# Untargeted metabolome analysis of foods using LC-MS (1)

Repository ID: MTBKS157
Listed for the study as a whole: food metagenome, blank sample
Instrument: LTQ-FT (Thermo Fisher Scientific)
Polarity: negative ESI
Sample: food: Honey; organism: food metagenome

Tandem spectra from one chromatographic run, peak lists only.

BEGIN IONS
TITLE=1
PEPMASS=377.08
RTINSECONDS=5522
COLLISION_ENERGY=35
178.97 100
161.04 87
340.95 68
359.35 43
142.86 19
332.47 16
262.71 15
358.41 12
281.21 11
233.04 9
END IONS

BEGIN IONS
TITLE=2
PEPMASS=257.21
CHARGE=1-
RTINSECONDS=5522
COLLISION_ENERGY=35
239.17 100
213.23 72
241.13 46
195.19 33
211.21 31
229.25 21
221.20 12
74.72 11
183.15 6
241.79 6
END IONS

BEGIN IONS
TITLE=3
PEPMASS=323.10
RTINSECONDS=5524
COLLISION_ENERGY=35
161.02 100
233.04 97
305.15 53
143.03 26
112.97 25
100.90 22
220.99 21
178.99 17
124.94 12
202.93 10
END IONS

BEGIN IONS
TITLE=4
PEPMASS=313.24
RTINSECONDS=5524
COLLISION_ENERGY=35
295.25 100
253.32 74
251.38 68
269.16 21
185.03 15
267.34 11
213.16 6
249.30 6
277.29 6
199.13 5
END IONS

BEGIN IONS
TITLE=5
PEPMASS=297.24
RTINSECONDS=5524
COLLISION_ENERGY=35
253.31 100
279.34 68
182.98 19
END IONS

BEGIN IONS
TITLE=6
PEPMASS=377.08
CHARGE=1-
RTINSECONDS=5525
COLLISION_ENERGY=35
178.87 100
161.00 52
341.04 41
359.27 33
142.98 20
250.96 18
344.35 16
280.79 14
221.03 11
263.06 9
END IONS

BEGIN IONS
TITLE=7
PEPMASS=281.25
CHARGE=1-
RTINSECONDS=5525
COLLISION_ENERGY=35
264.20 100
265.13 36
239.18 24
240.45 19
245.98 19
265.95 18
238.15 13
254.76 10
149.09 9
188.00 7
END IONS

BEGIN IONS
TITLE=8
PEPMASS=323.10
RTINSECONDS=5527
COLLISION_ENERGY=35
161.01 100
233.00 89
305.13 56
100.93 30
112.92 25
178.95 23
202.95 22
142.99 21
221.16 18
235.21 10
END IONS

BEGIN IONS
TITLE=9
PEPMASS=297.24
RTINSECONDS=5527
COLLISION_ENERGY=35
253.33 100
279.31 70
182.94 24
END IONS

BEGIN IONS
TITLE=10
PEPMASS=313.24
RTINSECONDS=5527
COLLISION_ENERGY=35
295.30 100
253.33 74
251.30 58
184.94 16
269.28 16
267.25 15
297.27 11
249.31 7
227.02 7
211.00 6
END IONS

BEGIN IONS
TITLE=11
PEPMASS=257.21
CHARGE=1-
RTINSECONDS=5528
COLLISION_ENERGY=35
239.19 100
211.33 26
241.15 15
195.04 11
210.66 10
213.37 8
92.82 7
176.75 6
225.27 6
200.73 4
END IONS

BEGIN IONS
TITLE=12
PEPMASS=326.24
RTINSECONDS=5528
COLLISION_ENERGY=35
282.25 100
182.98 6
184.07 4
END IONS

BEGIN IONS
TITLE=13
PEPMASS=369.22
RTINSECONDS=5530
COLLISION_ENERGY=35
307.30 100
325.21 43
323.10 15
281.33 10
297.42 7
END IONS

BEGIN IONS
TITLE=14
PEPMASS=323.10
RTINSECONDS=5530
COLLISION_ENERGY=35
160.93 100
233.10 82
305.17 42
113.01 31
142.97 23
100.93 21
203.04 18
179.00 11
221.02 8
130.87 7
END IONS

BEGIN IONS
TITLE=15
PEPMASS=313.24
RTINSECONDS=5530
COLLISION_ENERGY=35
295.24 100
251.30 98
253.23 63
269.31 25
294.57 16
185.03 14
213.13 9
197.34 9
184.08 8
271.47 8
END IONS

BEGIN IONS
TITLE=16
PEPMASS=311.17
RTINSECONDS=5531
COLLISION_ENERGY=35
182.97 100
249.29 42
293.22 35
311.30 17
183.97 14
247.23 11
197.05 10
267.35 6
198.15 6
239.23 6
END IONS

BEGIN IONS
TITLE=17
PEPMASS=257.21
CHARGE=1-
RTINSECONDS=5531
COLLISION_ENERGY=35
239.06 100
211.35 77
212.99 24
221.27 17
195.20 11
237.19 8
197.11 8
241.10 8
229.35 5
END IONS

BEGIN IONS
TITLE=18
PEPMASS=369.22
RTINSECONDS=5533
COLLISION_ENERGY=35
307.27 100
325.26 44
323.25 28
281.40 9
297.30 8
END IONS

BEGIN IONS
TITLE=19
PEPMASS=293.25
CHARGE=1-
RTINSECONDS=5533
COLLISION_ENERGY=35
275.07 100
249.22 43
231.11 16
131.15 12
276.12 12
202.96 9
265.09 9
257.08 7
273.23 6
233.10 6
END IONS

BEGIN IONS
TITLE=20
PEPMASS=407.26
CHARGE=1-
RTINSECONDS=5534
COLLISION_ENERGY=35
389.38 100
END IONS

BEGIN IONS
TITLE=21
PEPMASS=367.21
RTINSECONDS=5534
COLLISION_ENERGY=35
277.24 100
291.22 98
349.35 70
323.25 30
205.12 29
321.14 21
307.15 20
156.97 12
304.41 12
351.37 11
END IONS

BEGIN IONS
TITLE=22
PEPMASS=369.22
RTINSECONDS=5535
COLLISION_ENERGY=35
307.29 100
325.25 44
323.17 37
281.28 10
297.27 8
END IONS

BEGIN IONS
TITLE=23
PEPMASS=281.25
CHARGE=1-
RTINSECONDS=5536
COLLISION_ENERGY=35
263.28 100
237.14 43
265.16 41
239.28 35
266.08 13
264.20 9
253.30 9
130.98 7
178.99 5
88.83 5
END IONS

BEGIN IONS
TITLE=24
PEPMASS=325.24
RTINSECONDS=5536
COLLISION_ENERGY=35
281.28 100
182.96 17
307.18 6
325.33 5
END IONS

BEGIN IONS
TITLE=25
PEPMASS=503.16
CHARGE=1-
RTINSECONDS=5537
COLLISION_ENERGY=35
323.08 100
178.92 62
485.16 56
341.25 49
161.01 47
221.16 45
457.10 29
466.99 23
332.19 22
413.55 21
END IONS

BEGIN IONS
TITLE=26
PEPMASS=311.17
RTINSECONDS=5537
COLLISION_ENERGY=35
183.03 100
249.19 43
293.28 37
311.21 20
184.03 19
292.66 12
267.30 11
197.06 9
198.12 6
247.25 5
END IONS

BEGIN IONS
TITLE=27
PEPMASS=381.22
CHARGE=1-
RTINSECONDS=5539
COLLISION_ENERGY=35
319.30 100
293.38 77
337.18 19
309.29 18
363.19 9
END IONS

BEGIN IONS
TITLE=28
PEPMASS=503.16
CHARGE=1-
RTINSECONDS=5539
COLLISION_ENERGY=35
323.07 100
221.16 90
484.90 78
440.33 57
161.03 55
179.00 55
459.30 55
485.67 41
341.31 34
262.84 30
END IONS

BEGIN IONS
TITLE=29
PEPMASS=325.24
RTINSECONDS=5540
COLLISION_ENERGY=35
281.25 100
183.03 31
307.37 12
325.27 11
183.97 5
END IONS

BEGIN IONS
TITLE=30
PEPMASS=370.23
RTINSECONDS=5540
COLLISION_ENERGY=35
308.36 100
324.14 67
326.22 46
307.31 33
325.24 15
282.34 8
281.38 7
352.37 6
298.33 5
297.35 4
END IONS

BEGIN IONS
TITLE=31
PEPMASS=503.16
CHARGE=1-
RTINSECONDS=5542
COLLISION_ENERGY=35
323.11 100
485.23 46
457.29 43
160.90 35
221.27 27
341.13 26
412.96 25
459.22 24
484.49 18
280.73 18
END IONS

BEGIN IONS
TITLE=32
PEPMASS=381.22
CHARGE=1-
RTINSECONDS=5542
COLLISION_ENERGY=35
319.26 100
293.28 76
337.22 36
309.35 14
363.29 9
END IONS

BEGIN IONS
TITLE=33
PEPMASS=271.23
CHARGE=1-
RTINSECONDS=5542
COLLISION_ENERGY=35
253.16 100
225.26 42
227.10 16
235.31 16
255.23 11
251.15 8
209.08 7
END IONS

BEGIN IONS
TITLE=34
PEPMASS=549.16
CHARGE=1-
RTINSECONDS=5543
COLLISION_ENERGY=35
503.23 100
531.49 14
489.26 12
504.73 10
343.41 8
345.31 6
458.48 5
278.09 5
461.16 5
492.09 5
END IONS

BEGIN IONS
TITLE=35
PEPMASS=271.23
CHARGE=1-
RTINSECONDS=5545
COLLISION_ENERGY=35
253.22 100
225.22 40
235.26 12
227.11 11
209.22 5
255.23 5
198.88 4
END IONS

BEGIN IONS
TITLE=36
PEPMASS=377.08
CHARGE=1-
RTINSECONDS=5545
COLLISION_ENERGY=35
178.92 100
161.02 69
341.15 65
262.90 44
359.34 25
358.48 24
280.74 14
112.93 10
281.40 10
342.41 9
END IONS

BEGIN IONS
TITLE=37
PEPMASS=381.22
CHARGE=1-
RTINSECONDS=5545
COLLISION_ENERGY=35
293.29 100
319.29 97
337.37 29
363.07 20
309.40 20
END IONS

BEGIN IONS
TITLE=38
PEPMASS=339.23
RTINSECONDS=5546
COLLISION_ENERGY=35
321.25 100
182.95 97
323.28 28
184.10 12
197.03 11
271.38 9
295.16 8
339.30 6
293.26 6
322.17 5
END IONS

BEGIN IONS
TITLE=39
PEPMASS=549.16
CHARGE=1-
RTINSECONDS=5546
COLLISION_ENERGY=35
503.36 100
531.74 25
504.06 23
530.81 20
506.11 12
351.31 11
481.03 10
227.06 9
423.02 9
301.06 8
END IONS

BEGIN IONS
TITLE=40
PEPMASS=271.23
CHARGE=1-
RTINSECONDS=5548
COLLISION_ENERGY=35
253.29 100
225.27 45
227.15 20
235.27 11
251.26 6
199.13 4
209.08 4
END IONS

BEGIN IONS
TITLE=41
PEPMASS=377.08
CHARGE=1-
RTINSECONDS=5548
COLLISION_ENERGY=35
178.99 100
340.78 44
341.40 42
160.98 39
359.37 23
262.86 21
358.61 16
344.84 14
251.03 10
221.13 9
END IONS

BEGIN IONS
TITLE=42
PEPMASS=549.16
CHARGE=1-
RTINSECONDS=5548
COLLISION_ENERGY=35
503.31 100
531.26 34
485.18 10
175.88 9
504.47 9
505.29 7
481.40 7
172.91 6
530.36 6
203.25 5
END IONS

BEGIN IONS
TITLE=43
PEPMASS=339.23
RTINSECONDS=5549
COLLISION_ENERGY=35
321.31 100
183.04 84
323.24 31
295.22 17
184.10 16
271.39 13
169.97 9
339.41 8
277.26 7
311.28 6
END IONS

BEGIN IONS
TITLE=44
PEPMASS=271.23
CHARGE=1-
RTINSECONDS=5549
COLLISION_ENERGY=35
211.23 100
255.19 78
229.04 19
245.15 12
147.03 11
257.13 9
260.55 8
141.00 7
182.89 6
231.49 6
END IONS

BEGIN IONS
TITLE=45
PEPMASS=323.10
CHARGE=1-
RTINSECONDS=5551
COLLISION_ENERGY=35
161.03 100
233.04 64
305.11 59
142.91 30
113.04 24
101.01 18
179.03 16
221.14 16
203.07 14
279.21 12
END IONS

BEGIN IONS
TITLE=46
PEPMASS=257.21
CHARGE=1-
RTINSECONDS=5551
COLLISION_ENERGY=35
239.18 100
211.17 100
213.00 77
241.09 26
195.21 19
188.90 10
163.00 8
137.02 8
169.21 6
197.17 6
END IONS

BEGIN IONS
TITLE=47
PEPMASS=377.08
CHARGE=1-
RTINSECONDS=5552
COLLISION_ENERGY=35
178.94 100
340.99 75
160.89 46
359.00 27
344.61 15
358.36 14
304.87 13
305.48 13
359.61 13
263.02 12
END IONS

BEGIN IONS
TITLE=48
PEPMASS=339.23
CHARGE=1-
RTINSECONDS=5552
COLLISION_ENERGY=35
321.39 100
183.05 100
323.24 32
277.22 21
271.30 16
184.10 10
295.27 10
339.36 9
311.33 8
225.07 8
END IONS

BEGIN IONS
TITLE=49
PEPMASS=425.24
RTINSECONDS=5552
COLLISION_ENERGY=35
407.56 100
363.42 32
405.25 30
353.19 27
357.53 23
274.07 22
380.77 20
267.12 18
299.18 16
277.32 14
END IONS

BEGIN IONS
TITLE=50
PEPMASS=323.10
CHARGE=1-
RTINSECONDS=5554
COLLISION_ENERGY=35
160.99 100
233.05 85
305.14 61
112.96 30
143.00 26
221.04 24
100.88 21
178.98 14
203.07 13
235.17 8
END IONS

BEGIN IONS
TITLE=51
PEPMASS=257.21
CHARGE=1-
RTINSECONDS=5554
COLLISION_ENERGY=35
239.12 100
211.23 60
213.17 40
241.21 15
195.40 9
197.23 9
237.02 9
202.87 7
179.20 6
212.13 5
END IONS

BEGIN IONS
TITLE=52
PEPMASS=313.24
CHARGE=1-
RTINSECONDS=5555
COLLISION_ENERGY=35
295.31 100
251.38 62
267.18 18
185.04 18
269.34 12
249.27 12
253.27 10
186.14 9
313.13 7
184.19 5
END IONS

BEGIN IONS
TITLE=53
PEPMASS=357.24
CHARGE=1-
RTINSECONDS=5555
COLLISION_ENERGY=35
339.24 100
341.28 25
285.26 8
271.29 6
227.12 5
215.24 5
313.26 5
299.20 5
243.23 4
315.21 4
END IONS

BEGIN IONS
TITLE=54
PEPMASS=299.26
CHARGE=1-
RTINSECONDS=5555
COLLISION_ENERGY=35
281.19 100
255.25 36
253.29 27
263.20 17
267.03 12
225.41 12
237.20 11
257.16 11
270.90 8
184.92 7
END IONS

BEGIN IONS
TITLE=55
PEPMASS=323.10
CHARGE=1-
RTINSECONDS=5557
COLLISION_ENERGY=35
160.95 100
233.10 67
305.15 45
113.00 24
100.86 22
221.02 20
179.00 19
203.06 17
142.97 15
279.25 11
END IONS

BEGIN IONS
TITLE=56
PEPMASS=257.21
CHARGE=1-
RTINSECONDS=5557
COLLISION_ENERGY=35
239.08 100
211.18 74
241.05 28
213.12 17
195.16 17
229.25 13
227.20 9
151.11 7
77.33 6
74.58 6
END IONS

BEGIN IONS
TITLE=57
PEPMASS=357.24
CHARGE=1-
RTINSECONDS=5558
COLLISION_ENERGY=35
339.27 100
341.28 23
323.43 9
299.14 9
313.27 9
315.42 7
271.23 6
285.16 5
257.26 4
END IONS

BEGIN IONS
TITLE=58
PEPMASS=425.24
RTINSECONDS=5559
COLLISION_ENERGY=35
407.17 100
389.38 34
363.45 34
211.21 27
379.37 26
381.63 26
327.38 23
301.52 15
398.10 12
183.02 12
END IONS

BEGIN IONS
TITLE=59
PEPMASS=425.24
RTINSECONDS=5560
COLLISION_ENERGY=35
407.18 100
363.45 72
381.31 49
353.24 21
379.43 19
299.17 18
322.99 15
364.58 14
339.57 13
367.34 13
END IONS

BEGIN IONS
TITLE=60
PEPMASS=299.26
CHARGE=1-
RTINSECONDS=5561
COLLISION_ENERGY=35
281.27 100
253.31 40
255.29 38
237.12 20
263.08 20
283.03 20
225.02 13
185.11 12
254.53 12
284.25 9
END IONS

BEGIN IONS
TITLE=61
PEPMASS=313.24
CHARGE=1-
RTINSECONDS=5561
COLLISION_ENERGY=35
295.30 100
251.31 93
269.29 48
184.91 39
253.35 22
197.10 14
294.65 10
212.99 10
297.20 9
199.17 9
END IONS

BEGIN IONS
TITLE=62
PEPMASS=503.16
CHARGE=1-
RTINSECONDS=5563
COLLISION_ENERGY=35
323.15 100
484.64 45
221.13 41
485.32 29
178.91 22
341.23 21
160.96 17
467.66 17
444.25 13
471.22 12
END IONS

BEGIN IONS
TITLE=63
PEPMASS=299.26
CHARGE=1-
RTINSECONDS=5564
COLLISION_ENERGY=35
281.29 100
253.29 67
255.16 45
237.22 26
283.06 26
185.01 19
263.00 19
283.99 16
225.39 14
198.87 11
END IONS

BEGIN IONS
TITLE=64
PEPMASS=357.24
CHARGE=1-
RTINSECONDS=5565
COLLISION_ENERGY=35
339.24 100
341.17 18
313.11 11
285.13 8
297.24 7
323.17 7
215.23 6
271.28 6
299.30 5
243.17 4
END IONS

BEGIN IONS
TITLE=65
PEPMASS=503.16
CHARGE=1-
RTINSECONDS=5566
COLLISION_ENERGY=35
323.21 100
485.30 81
179.01 54
457.19 54
220.99 35
341.06 25
459.35 19
467.33 17
210.91 17
160.99 14
END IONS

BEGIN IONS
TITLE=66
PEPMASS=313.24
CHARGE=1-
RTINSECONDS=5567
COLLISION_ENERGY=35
295.21 100
251.39 41
269.20 21
267.31 20
253.32 16
185.02 6
296.92 6
249.32 5
283.04 5
186.17 4
END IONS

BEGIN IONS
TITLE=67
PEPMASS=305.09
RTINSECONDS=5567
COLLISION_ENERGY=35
142.92 100
287.08 93
215.04 77
126.80 44
237.15 34
261.14 25
286.16 24
134.10 23
269.11 22
161.01 22
END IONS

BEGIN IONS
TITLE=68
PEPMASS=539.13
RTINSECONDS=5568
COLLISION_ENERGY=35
503.26 100
521.02 6
464.95 5
END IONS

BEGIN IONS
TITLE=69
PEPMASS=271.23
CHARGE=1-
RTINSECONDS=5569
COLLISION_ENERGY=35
253.25 100
225.28 50
235.24 15
227.08 14
255.21 11
209.12 6
243.03 4
END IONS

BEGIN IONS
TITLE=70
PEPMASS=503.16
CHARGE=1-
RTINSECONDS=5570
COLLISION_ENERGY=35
323.11 100
178.91 44
221.18 40
341.17 27
459.60 21
161.04 18
281.10 17
441.32 11
262.78 9
259.00 9
END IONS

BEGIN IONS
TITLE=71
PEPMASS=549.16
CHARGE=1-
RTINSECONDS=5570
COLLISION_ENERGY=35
503.24 100
531.17 43
505.31 11
463.82 11
459.22 10
524.20 8
282.89 8
504.26 8
370.48 6
462.43 6
END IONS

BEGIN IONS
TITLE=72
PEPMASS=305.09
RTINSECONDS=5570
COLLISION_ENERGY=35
287.26 100
142.91 88
286.42 66
261.27 46
215.08 44
126.94 40
161.13 30
113.01 25
288.17 24
277.31 22
END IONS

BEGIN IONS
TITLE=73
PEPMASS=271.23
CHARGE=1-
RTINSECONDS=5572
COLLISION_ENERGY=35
253.24 100
225.21 74
227.16 11
235.30 9
251.06 6
211.11 6
END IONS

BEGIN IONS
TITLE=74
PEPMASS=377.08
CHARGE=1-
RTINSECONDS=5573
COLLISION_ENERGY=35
178.89 100
340.97 68
160.93 64
359.20 42
251.13 20
262.93 16
221.02 16
281.38 11
323.15 11
333.15 10
END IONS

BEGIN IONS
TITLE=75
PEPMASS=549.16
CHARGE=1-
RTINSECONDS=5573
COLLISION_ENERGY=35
503.31 100
531.26 17
530.55 14
469.01 11
327.40 8
297.21 8
261.17 8
505.30 6
398.42 6
489.56 6
END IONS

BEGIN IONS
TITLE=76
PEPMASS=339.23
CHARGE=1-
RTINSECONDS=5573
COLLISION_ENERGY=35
321.27 100
277.23 76
182.90 55
323.25 18
295.07 12
271.32 7
197.08 7
339.39 6
184.11 6
END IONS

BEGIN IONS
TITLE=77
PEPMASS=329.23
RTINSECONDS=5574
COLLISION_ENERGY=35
311.16 100
249.33 15
267.37 10
234.98 7
225.42 6
237.22 6
END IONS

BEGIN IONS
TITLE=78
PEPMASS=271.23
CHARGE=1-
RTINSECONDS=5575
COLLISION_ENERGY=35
253.20 100
225.23 54
235.21 18
227.17 9
255.15 5
END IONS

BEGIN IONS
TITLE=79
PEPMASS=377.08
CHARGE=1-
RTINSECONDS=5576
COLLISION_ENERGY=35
178.94 100
160.99 88
341.31 65
262.84 26
142.98 19
340.55 16
280.91 13
359.55 12
297.28 12
323.02 11
END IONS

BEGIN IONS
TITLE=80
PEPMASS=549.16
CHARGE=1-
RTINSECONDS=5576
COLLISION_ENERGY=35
503.28 100
531.47 10
397.49 10
505.19 5
351.65 5
473.77 5
168.12 5
442.93 5
471.53 4
475.38 4
END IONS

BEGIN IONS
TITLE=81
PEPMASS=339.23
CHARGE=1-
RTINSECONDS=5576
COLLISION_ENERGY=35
321.36 100
277.38 95
182.97 69
323.13 16
271.28 11
295.32 9
183.99 7
169.94 6
196.99 6
339.54 5
END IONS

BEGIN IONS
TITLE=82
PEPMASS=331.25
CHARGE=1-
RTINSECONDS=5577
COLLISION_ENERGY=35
313.27 100
251.23 70
287.19 23
269.28 10
295.19 9
285.12 8
253.26 7
124.84 6
313.98 6
271.39 4
END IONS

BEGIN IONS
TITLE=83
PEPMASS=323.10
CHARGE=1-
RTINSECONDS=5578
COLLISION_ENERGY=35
233.09 100
160.90 93
113.00 50
305.10 50
221.06 30
142.96 26
100.90 25
178.92 22
203.12 12
275.19 10
END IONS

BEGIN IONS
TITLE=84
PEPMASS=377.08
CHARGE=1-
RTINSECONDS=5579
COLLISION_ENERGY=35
341.25 100
179.01 92
161.04 56
359.23 25
358.35 20
262.76 18
220.96 15
332.92 10
344.32 10
250.95 9
END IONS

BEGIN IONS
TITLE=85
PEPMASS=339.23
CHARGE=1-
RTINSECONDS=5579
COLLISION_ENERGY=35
321.29 100
277.33 74
182.99 73
323.23 22
295.23 14
271.29 12
184.06 11
197.03 7
339.41 6
170.02 6
END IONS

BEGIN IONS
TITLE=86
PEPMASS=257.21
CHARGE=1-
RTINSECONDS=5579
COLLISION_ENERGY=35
239.17 100
211.16 41
213.31 30
237.11 14
229.16 9
75.02 7
226.14 6
199.08 6
129.14 5
END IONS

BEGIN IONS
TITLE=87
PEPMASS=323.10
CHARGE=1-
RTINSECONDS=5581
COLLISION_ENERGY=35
160.91 100
233.01 84
305.14 44
143.04 41
113.00 34
101.01 31
221.05 24
202.97 15
178.96 15
234.99 12
END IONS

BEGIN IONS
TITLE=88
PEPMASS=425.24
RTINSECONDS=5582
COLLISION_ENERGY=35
363.48 100
407.30 65
381.34 28
379.16 26
243.06 22
181.10 13
353.32 10
357.12 7
351.29 7
311.94 7
END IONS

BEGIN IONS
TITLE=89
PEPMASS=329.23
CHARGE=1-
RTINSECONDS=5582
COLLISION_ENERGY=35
311.26 100
249.19 32
267.25 29
285.29 18
313.39 12
293.34 7
225.04 5
END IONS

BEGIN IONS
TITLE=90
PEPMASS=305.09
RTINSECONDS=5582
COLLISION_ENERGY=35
287.02 100
261.31 43
161.04 34
215.03 27
142.83 20
245.38 15
227.16 14
178.86 13
269.17 11
124.95 10
END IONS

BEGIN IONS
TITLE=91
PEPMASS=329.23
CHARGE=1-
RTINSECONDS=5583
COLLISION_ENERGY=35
313.23 100
251.34 91
295.45 18
287.26 14
285.10 9
193.12 9
290.39 7
253.48 7
269.17 6
273.22 6
END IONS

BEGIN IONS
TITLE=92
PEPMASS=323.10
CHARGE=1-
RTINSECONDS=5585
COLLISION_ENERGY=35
161.04 100
233.06 85
305.07 60
112.97 39
143.01 35
100.86 28
221.14 18
203.17 17
178.91 10
235.10 9
END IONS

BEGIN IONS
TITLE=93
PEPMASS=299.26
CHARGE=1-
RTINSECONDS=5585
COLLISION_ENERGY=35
281.25 100
253.22 59
255.32 52
263.04 47
283.09 40
254.22 31
225.23 26
199.21 16
227.27 16
271.16 14
END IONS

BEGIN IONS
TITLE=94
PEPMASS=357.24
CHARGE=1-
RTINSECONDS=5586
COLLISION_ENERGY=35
339.32 100
341.39 21
323.29 6
285.28 4
263.28 4
END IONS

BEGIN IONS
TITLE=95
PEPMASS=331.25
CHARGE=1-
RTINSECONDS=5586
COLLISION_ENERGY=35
313.23 100
251.27 59
269.32 13
287.38 9
295.33 7
262.38 5
303.33 5
286.77 5
288.93 4
315.93 4
END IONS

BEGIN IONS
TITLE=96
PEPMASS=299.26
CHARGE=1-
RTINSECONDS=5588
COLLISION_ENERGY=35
281.12 100
255.24 33
253.22 26
283.18 12
184.96 10
237.28 9
263.37 9
270.86 6
283.94 6
279.50 5
END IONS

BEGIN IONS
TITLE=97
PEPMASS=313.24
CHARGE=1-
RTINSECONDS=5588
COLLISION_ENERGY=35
295.20 100
251.32 79
269.18 39
298.21 22
267.37 14
185.08 12
253.17 9
270.34 5
241.26 4
END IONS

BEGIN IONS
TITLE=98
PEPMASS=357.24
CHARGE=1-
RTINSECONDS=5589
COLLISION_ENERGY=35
339.34 100
341.42 23
299.33 7
257.25 5
285.18 5
END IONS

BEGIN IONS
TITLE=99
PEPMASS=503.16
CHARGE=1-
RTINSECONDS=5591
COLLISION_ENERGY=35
323.18 100
341.27 54
457.19 46
485.24 26
178.98 23
160.96 20
484.63 17
460.03 16
262.88 12
221.02 11
END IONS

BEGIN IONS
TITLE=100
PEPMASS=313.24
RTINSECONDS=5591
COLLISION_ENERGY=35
295.29 100
251.35 63
298.30 32
269.30 17
184.99 16
267.29 16
253.38 10
213.17 10
297.14 9
186.03 8
END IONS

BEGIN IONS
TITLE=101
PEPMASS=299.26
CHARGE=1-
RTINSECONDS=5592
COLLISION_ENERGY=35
281.21 100
253.23 32
255.36 20
283.38 14
254.33 13
185.21 12
263.34 11
225.31 11
171.12 10
282.17 10
END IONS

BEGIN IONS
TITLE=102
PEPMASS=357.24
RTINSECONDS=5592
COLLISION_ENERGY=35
339.28 100
341.36 25
299.17 6
243.24 5
285.42 4
END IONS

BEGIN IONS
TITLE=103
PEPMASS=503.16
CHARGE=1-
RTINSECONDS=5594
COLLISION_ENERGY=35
323.16 100
485.17 70
341.08 50
161.08 45
457.08 34
458.87 29
178.95 28
486.37 27
221.08 27
262.93 21
END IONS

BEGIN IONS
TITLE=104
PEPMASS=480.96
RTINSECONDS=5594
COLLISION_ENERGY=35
280.88 100
463.12 92
436.17 55
437.12 54
462.10 48
299.10 45
434.30 43
445.16 37
435.09 32
219.00 28
END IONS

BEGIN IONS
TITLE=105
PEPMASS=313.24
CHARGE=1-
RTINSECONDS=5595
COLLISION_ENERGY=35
295.24 100
251.29 42
298.25 30
269.14 23
185.10 13
267.23 12
253.36 10
297.12 10
313.31 7
241.32 6
END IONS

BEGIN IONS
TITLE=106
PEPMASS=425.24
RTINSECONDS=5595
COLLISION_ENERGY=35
243.19 100
407.34 76
363.34 68
381.22 34
383.55 15
345.56 12
341.23 11
395.61 11
357.26 9
353.20 8
END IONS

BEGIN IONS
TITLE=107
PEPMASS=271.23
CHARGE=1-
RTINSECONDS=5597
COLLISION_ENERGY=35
253.20 100
225.23 49
235.39 12
227.09 10
243.11 5
END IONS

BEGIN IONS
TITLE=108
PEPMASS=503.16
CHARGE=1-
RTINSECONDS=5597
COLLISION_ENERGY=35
323.20 100
485.17 63
179.05 59
161.00 54
341.06 46
457.27 46
221.05 26
443.28 22
467.27 21
281.13 20
END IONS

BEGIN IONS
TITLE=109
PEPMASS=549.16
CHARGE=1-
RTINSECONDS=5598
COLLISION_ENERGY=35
503.30 100
502.32 21
531.88 16
530.91 15
506.28 9
513.41 9
521.19 8
505.14 8
492.11 6
437.03 5
END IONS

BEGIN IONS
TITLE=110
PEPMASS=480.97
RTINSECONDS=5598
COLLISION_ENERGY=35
280.97 100
168.95 94
462.44 74
331.01 72
435.52 58
463.47 46
300.94 34
219.07 26
350.37 25
434.08 25
END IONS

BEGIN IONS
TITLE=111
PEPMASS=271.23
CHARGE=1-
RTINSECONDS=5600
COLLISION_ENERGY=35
253.27 100
225.26 37
235.33 19
227.04 8
END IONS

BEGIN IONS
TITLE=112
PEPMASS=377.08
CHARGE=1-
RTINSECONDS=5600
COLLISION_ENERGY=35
178.98 100
340.99 47
160.97 41
262.89 23
359.23 12
323.01 12
112.90 7
250.91 7
221.23 7
358.51 6
END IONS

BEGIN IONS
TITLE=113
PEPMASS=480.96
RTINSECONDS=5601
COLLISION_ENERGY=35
281.07 100
168.96 53
463.51 39
462.50 37
437.24 21
421.33 14
444.42 14
283.45 11
422.41 10
435.04 10
END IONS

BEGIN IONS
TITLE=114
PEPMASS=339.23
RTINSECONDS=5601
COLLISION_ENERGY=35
182.98 100
321.23 96
271.25 20
323.30 17
295.36 17
183.95 13
339.27 12
224.99 7
311.15 7
169.98 7
END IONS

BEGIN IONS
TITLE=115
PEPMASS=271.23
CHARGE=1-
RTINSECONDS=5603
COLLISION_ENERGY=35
253.19 100
225.24 50
235.31 11
227.21 9
251.30 6
END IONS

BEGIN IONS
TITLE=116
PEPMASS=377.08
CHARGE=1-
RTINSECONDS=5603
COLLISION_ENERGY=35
178.88 100
340.97 98
160.99 68
263.19 35
359.02 25
280.83 24
221.04 22
262.40 15
304.87 13
358.08 10
END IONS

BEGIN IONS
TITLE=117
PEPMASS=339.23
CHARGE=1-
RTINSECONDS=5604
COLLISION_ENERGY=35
321.28 100
183.02 71
295.23 16
184.03 14
323.30 11
271.34 10
197.01 7
169.76 6
197.92 6
253.02 6
END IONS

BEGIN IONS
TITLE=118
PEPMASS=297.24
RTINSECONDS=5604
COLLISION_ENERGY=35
253.24 100
183.05 78
279.31 39
184.04 13
269.22 13
225.08 10
297.24 9
198.02 7
233.20 7
196.96 5
END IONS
